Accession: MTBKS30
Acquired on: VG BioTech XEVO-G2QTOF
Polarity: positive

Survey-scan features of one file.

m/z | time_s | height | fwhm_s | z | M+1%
451.250 | 296 | 3.2e2 | 13 | - | -
112.017 | 296 | 3.0e2 | 27 | - | -
487.261 | 296 | 2.5e2 | 9 | - | -
839.320 | 296 | 2.2e2 | 10 | - | -
223.132 | 296 | 2.1e2 | 12 | - | -
181.120 | 296 | 1.7e2 | 10 | - | -
309.219 | 299 | 6.4e2 | 7 | - | -
406.278 | 299 | 3.5e2 | 8 | - | -
145.048 | 299 | 2.2e2 | 16 | - | -
793.336 | 299 | 2.1e2 | 9 | - | -
143.067 | 299 | 1.5e2 | 16 | - | -
427.320 | 300 | 4.8e2 | 6 | - | -
367.125 | 300 | 4.1e2 | 8 | - | -
169.050 | 300 | 3.6e2 | 9 | - | -
460.310 | 300 | 3.5e2 | 8 | - | -
735.315 | 300 | 3.4e2 | 10 | - | -
721.322 | 300 | 3.3e2 | 10 | - | -
145.051 | 300 | 3.0e2 | 8 | - | -
595.159 | 300 | 1.8e2 | 14 | - | -
366.138 | 300 | 1.7e2 | 12 | - | -
454.274 | 300 | 1.6e2 | 11 | - | -
485.249 | 300 | 1.4e2 | 16 | - | -
308.093 | 300 | 1.4e2 | 14 | - | -
794.356 | 301 | 6.1e2 | 9 | - | -
840.326 | 301 | 2.5e2 | 5 | - | -
267.173 | 301 | 2.2e2 | 14 | - | -
783.377 | 302 | 4.5e2 | 11 | 1 | 52
191.139 | 302 | 2.2e2 | 6 | - | -
449.234 | 302 | 2.0e2 | 5 | - | -
509.185 | 302 | 1.9e2 | 13 | - | -
553.263 | 302 | 1.8e2 | 7 | - | -
123.077 | 302 | 1.4e2 | 5 | - | -
453.263 | 303 | 6.2e2 | 10 | - | -
313.249 | 303 | 2.0e2 | 4 | - | -
155.107 | 303 | 1.4e2 | 15 | - | -
207.062 | 303 | 1.3e2 | 8 | - | -
593.304 | 304 | 5.6e2 | 5 | - | -
435.259 | 304 | 5.4e2 | 6 | - | -
592.300 | 304 | 4.5e2 | 7 | - | -
531.196 | 304 | 4.4e2 | 7 | - | -
339.106 | 304 | 3.6e2 | 12 | - | -
433.234 | 304 | 2.8e2 | 7 | - | -
186.957 | 304 | 2.5e2 | 7 | - | -
363.127 | 304 | 1.8e2 | 13 | - | -
574.286 | 306 | 4.0e2 | 5 | 1 | 36
647.307 | 306 | 2.4e2 | 4 | - | -
665.300 | 306 | 2.0e2 | 5 | - | -
182.987 | 306 | 1.8e2 | 16 | - | -
225.148 | 306 | 1.4e2 | 10 | - | -
549.201 | 307 | 2.7e2 | 5 | - | -
195.065 | 307 | 1.8e2 | 7 | - | -
599.212 | 307 | 1.6e2 | 4 | - | -
739.330 | 307 | 6.1e2 | 1 | - | -
738.354 | 307 | 2.9e2 | 1 | - | -
169.979 | 307 | 2.5e2 | 12 | - | -
130.005 | 307 | 2.1e2 | 2 | - | -
721.343 | 308 | 2.6e2 | 4 | - | -
191.143 | 308 | 2.4e2 | 5 | - | -
195.141 | 308 | 1.4e2 | 2 | - | -
405.275 | 308 | 4.4e2 | 4 | - | -
531.207 | 308 | 3.4e2 | 15 | 1 | 42
128.951 | 308 | 2.4e2 | 14 | - | -
460.318 | 308 | 2.3e2 | 3 | - | -
186.956 | 308 | 2.1e2 | 8 | - | -
184.981 | 308 | 1.7e2 | 2 | - | -
181.124 | 308 | 1.6e2 | 2 | - | -
421.270 | 308 | 2.8e2 | 2 | - | -
458.294 | 308 | 2.6e2 | 4 | - | -
719.344 | 308 | 2.0e2 | 5 | - | -
184.986 | 308 | 2.0e2 | 7 | - | -
550.231 | 308 | 1.6e2 | 6 | - | -
689.351 | 308 | 1.3e2 | 2 | - | -
424.284 | 309 | 4.1e2 | 3 | - | -
110.020 | 309 | 2.7e2 | 28 | - | -
130.008 | 309 | 2.6e2 | 2 | - | -
575.285 | 309 | 1.9e2 | 6 | - | -
698.411 | 309 | 4.7e2 | 3 | - | -
255.212 | 309 | 4.6e2 | 2 | - | -
563.244 | 309 | 2.3e2 | 4 | - | -
525.368 | 309 | 2.2e2 | 3 | - | -
687.332 | 309 | 2.2e2 | 4 | - | -
501.313 | 309 | 2.0e2 | 2 | - | -
485.256 | 309 | 1.7e2 | 4 | - | -
611.168 | 309 | 1.4e2 | 9 | - | -
678.274 | 309 | 1.3e2 | 3 | - | -
175.148 | 309 | 1.3e2 | 5 | - | -
677.279 | 309 | 3.1e2 | 3 | - | -
443.284 | 309 | 2.8e2 | 4 | - | -
525.377 | 309 | 2.0e2 | 3 | - | -
517.319 | 309 | 1.8e2 | 5 | - | -
526.366 | 309 | 1.8e2 | 3 | - | -
691.371 | 309 | 1.5e2 | 3 | - | -
271.207 | 309 | 1.4e2 | 3 | - | -
621.368 | 309 | 1.4e2 | 3 | - | -
425.304 | 310 | 4.9e2 | 4 | - | -
187.095 | 310 | 3.8e2 | 3 | - | -
705.355 | 310 | 3.6e2 | 4 | - | -
440.281 | 310 | 2.6e2 | 4 | - | -
765.363 | 310 | 2.1e2 | 3 | - | -
533.216 | 310 | 3.8e2 | 4 | - | -
471.271 | 310 | 2.9e2 | 5 | - | -
435.249 | 310 | 1.9e2 | 4 | - | -
509.191 | 310 | 1.9e2 | 10 | - | -
254.154 | 311 | 2.6e2 | 4 | - | -
143.070 | 311 | 2.5e2 | 2 | - | -
425.309 | 311 | 2.2e2 | 4 | - | -
537.244 | 311 | 2.0e2 | 3 | - | -
425.265 | 311 | 1.8e2 | 4 | - | -
253.197 | 311 | 1.3e2 | 8 | - | -
569.240 | 311 | 5.0e2 | 7 | 1 | 30
576.294 | 311 | 3.4e2 | 2 | - | -
553.240 | 311 | 2.7e2 | 4 | - | -
130.966 | 311 | 2.2e2 | 3 | - | -
225.146 | 311 | 1.8e2 | 3 | - | -
577.309 | 311 | 1.8e2 | 4 | - | -
149.930 | 311 | 1.7e2 | 11 | - | -
423.249 | 311 | 1.6e2 | 4 | - | -
549.190 | 311 | 1.4e2 | 3 | - | -
171.150 | 311 | 1.3e2 | 4 | - | -
437.265 | 311 | 3.1e2 | 3 | - | -
723.357 | 311 | 1.5e2 | 3 | - | -
455.268 | 312 | 1.7e2 | 11 | - | -
553.227 | 312 | 1.5e2 | 4 | - | -
237.129 | 312 | 1.4e2 | 4 | - | -
442.267 | 313 | 3.3e2 | 7 | - | -
171.993 | 313 | 1.4e2 | 9 | - | -
265.162 | 315 | 4.6e2 | 11 | - | -
111.021 | 317 | 5.4e2 | 12 | - | -
184.983 | 317 | 1.8e2 | 6 | - | -
470.255 | 317 | 1.6e2 | 14 | - | -
531.214 | 317 | 1.4e2 | 8 | - | -
753.310 | 318 | 2.6e2 | 11 | - | -
295.632 | 319 | 5.0e2 | 9 | - | -
565.218 | 319 | 2.7e2 | 11 | - | -
721.339 | 319 | 1.6e2 | 7 | - | -
1089.505 | 320 | 2.7e2 | 5 | - | -
457.297 | 320 | 1.9e2 | 13 | - | -
472.266 | 323 | 2.4e2 | 10 | - | -
1188.478 | 323 | 2.1e2 | 12 | - | -
187.096 | 325 | 4.9e2 | 8 | - | -
459.303 | 325 | 3.3e2 | 7 | - | -
267.176 | 327 | 6.0e2 | 9 | - | -
483.309 | 327 | 5.9e2 | 8 | - | -
425.263 | 327 | 3.6e2 | 6 | - | -
1152.463 | 328 | 6.1e2 | 8 | - | -
413.212 | 328 | 5.1e2 | 6 | - | -
1170.474 | 328 | 4.7e2 | 8 | - | -
137.132 | 328 | 2.2e2 | 9 | - | -
568.224 | 328 | 2.2e2 | 10 | - | -
153.090 | 328 | 2.0e2 | 8 | - | -
529.183 | 331 | 5.7e2 | 9 | - | -
1067.483 | 331 | 5.2e2 | 12 | - | -
505.280 | 331 | 4.8e2 | 12 | - | -
1161.477 | 331 | 4.4e2 | 7 | - | -
1493.063 | 331 | 3.8e2 | 6 | - | -
1147.407 | 331 | 2.7e2 | 9 | - | -
95.086 | 331 | 2.3e2 | 15 | - | -
1169.463 | 331 | 2.1e2 | 14 | - | -
455.281 | 331 | 1.9e2 | 20 | - | -
628.283 | 331 | 1.8e2 | 9 | - | -
109.063 | 331 | 1.7e2 | 17 | - | -
439.276 | 333 | 4.2e2 | 23 | - | -
1023.517 | 333 | 3.6e2 | 9 | - | -
439.291 | 333 | 3.6e2 | 10 | - | -
379.121 | 333 | 3.5e2 | 7 | - | -
151.075 | 333 | 3.2e2 | 9 | - | -
432.234 | 333 | 2.2e2 | 10 | - | -
1069.499 | 333 | 1.6e2 | 19 | - | -
639.191 | 334 | 5.2e2 | 11 | - | -
526.281 | 334 | 4.8e2 | 8 | - | -
107.086 | 334 | 3.5e2 | 10 | - | -
569.229 | 336 | 2.0e2 | 7 | - | -
158.961 | 338 | 5.0e2 | 10 | - | -
433.234 | 338 | 2.0e2 | 5 | - | -
760.343 | 339 | 3.9e2 | 4 | - | -
502.325 | 339 | 1.6e2 | 5 | - | -
442.311 | 339 | 1.6e2 | 8 | - | -
85.028 | 339 | 1.6e2 | 4 | - | -
111.020 | 340 | 5.5e2 | 7 | - | -
229.180 | 340 | 2.5e2 | 13 | - | -
367.123 | 340 | 2.4e2 | 5 | - | -
643.389 | 340 | 2.4e2 | 6 | - | -
158.001 | 340 | 2.1e2 | 3 | - | -
523.259 | 340 | 2.1e2 | 4 | - | -
110.019 | 340 | 1.5e2 | 5 | - | -
437.271 | 340 | 1.4e2 | 7 | - | -
409.302 | 341 | 2.6e2 | 6 | - | -
112.019 | 341 | 2.4e2 | 5 | - | -
139.111 | 341 | 1.6e2 | 12 | - | -
455.267 | 342 | 1.5e2 | 13 | - | -
1453.070 | 346 | 5.1e2 | 11 | - | -
992.551 | 346 | 4.5e2 | 8 | - | -
999.483 | 346 | 4.0e2 | 12 | - | -
1174.458 | 346 | 3.5e2 | 13 | - | -
737.311 | 346 | 3.0e2 | 15 | - | -
612.267 | 346 | 2.8e2 | 11 | - | -
1137.428 | 346 | 2.6e2 | 9 | - | -
567.294 | 346 | 2.1e2 | 7 | - | -
1151.948 | 346 | 2.0e2 | 12 | - | -
147.932 | 346 | 1.4e2 | 13 | - | -
